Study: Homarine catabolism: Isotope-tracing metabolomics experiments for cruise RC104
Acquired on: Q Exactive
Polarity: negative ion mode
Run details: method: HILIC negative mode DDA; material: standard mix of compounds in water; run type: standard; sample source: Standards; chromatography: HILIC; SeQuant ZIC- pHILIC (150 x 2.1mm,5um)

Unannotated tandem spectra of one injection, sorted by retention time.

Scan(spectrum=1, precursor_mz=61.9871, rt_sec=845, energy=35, peak_list={61.9872: 100.00, 61.9952: 30.13})

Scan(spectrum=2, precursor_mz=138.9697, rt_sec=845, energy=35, peak_list={79.9562: 41.75, 94.9797: 100.00, 138.9698: 30.37})

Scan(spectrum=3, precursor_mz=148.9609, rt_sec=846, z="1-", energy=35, peak_list={74.9926: 53.96, 148.9611: 100.00})

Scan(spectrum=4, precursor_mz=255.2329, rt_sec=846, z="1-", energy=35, peak_list={74.9927: 1.55, 194.9589: 0.89, 207.9483: 1.28, 228.9331: 1.38, 228.9446: 1.01, 229.9437: 0.84, 241.9230: 2.31, 241.9337: 1.68, 250.9399: 0.79, 255.2331: 100.00})

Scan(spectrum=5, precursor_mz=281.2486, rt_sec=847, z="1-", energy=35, peak_list={56.9557: 10.30, 68.1020: 12.19, 74.9926: 19.56, 188.9535: 14.42, 214.9328: 61.87, 254.9271: 27.73, 258.9232: 40.09, 267.8964: 15.91, 268.8977: 11.62, 281.2490: 100.00})

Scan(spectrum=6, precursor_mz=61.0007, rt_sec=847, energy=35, peak_list={60.9919: 100.00})

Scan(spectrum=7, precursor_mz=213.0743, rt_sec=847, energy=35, peak_list={63.9613: 9.42, 64.9691: 19.15, 92.0494: 3.25, 93.0528: 3.06, 136.0430: 2.29, 141.0007: 3.54, 142.0043: 4.79, 147.1000: 7.89, 149.1157: 12.20, 213.0782: 100.00})

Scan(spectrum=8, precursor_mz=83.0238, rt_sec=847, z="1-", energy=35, peak_list={56.0005: 0.59, 65.0133: 0.81, 68.0005: 0.80, 83.0239: 100.00})

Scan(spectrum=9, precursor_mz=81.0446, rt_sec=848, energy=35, peak_list={64.0180: 4.82, 65.0133: 18.88, 68.0943: 0.89, 78.9580: 1.44, 81.0446: 100.00})

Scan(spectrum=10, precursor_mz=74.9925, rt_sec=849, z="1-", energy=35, peak_list={74.9926: 100.00})

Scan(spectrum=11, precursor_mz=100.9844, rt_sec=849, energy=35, peak_list={56.9945: 69.20, 57.0333: 35.04, 58.0286: 72.77, 60.9919: 40.16, 71.9378: 16.52, 74.9926: 100.00})

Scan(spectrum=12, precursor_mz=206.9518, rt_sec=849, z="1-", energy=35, peak_list={74.9926: 0.93, 126.9040: 0.85, 132.9834: 5.60, 188.9413: 0.70, 206.9520: 100.00})

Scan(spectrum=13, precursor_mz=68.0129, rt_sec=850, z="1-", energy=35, peak_list={50.0024: 31.79, 65.9973: 2.66, 68.0130: 100.00})

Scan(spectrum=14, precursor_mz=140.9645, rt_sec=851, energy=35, peak_list={63.9612: 4.74, 74.9926: 100.00, 81.9520: 7.59, 96.9755: 21.86, 140.9654: 8.26})

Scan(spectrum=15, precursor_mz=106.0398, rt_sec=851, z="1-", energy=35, peak_list={59.9953: 1.32, 64.0181: 11.94, 65.0133: 14.38, 79.0289: 0.68, 102.9221: 0.54, 106.0399: 100.00})

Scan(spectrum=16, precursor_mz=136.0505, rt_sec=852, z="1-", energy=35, peak_list={63.9613: 35.25, 65.0133: 18.74, 65.9973: 22.19, 67.0291: 30.23, 96.0320: 39.53, 106.0399: 20.19, 109.0395: 22.05, 133.9840: 30.44, 136.0505: 100.00})

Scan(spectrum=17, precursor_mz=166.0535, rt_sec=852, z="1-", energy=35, peak_list={74.9926: 1.80, 79.9562: 47.24, 80.9639: 3.92, 124.0506: 2.12, 166.0537: 100.00})

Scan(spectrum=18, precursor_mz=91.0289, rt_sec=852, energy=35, peak_list={50.0024: 18.36, 59.9661: 11.57, 60.9959: 4.99, 74.9896: 95.41, 75.9611: 4.45, 91.0290: 100.00})

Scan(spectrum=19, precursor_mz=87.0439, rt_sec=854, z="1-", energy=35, peak_list={58.7819: 3.39, 68.6304: 2.87, 77.7462: 3.40, 81.7276: 3.34, 87.0439: 100.00})

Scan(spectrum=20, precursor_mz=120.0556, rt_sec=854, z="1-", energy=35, peak_list={59.0609: 1.58, 61.9872: 2.73, 65.0134: 3.03, 65.9973: 1.60, 79.0158: 1.84, 79.0290: 4.59, 99.8937: 1.47, 99.9914: 1.86, 113.1511: 1.81, 120.0556: 100.00})

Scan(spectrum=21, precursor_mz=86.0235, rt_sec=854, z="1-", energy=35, peak_list={62.7383: 9.39, 63.8343: 12.98, 74.1606: 11.08, 74.1683: 13.17, 86.0236: 100.00})

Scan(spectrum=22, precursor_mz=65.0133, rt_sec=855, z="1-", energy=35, peak_list={64.0055: 2.21, 64.9691: 0.79, 65.0133: 100.00})

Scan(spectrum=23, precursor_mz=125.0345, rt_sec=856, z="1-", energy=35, peak_list={65.9973: 40.21, 71.0211: 45.00, 71.0751: 29.22, 125.0347: 100.00})

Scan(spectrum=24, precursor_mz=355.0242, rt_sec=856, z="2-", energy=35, peak_list={78.9579: 21.55, 133.0145: 9.06, 150.0412: 28.81, 198.9047: 5.72, 222.2023: 6.77, 328.8873: 9.17, 328.9399: 10.49, 355.0253: 100.00, 372.9008: 5.21, 445.9757: 7.21})

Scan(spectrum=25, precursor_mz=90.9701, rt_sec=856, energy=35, peak_list={50.0024: 2.72, 59.9662: 1.04, 63.0501: 0.79, 66.0624: 0.64, 74.9896: 13.43, 78.0510: 0.83, 80.9066: 0.79, 90.9702: 100.00})

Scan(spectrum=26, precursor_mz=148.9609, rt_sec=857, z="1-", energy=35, peak_list={74.9926: 58.74, 106.0398: 2.26, 148.9610: 100.00})

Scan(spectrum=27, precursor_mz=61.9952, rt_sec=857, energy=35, peak_list={61.9872: 100.00, 61.9952: 29.86})

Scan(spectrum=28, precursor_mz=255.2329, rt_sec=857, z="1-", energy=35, peak_list={74.9926: 1.27, 136.9389: 0.59, 207.9489: 0.87, 220.0441: 0.83, 220.0565: 0.92, 228.9341: 1.12, 241.9230: 1.27, 250.9390: 0.69, 255.2330: 100.00})

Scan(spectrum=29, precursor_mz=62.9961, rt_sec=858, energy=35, peak_list={62.9962: 100.00})

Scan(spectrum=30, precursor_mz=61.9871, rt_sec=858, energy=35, peak_list={60.9919: 0.56, 61.9872: 100.00, 61.9952: 30.13})
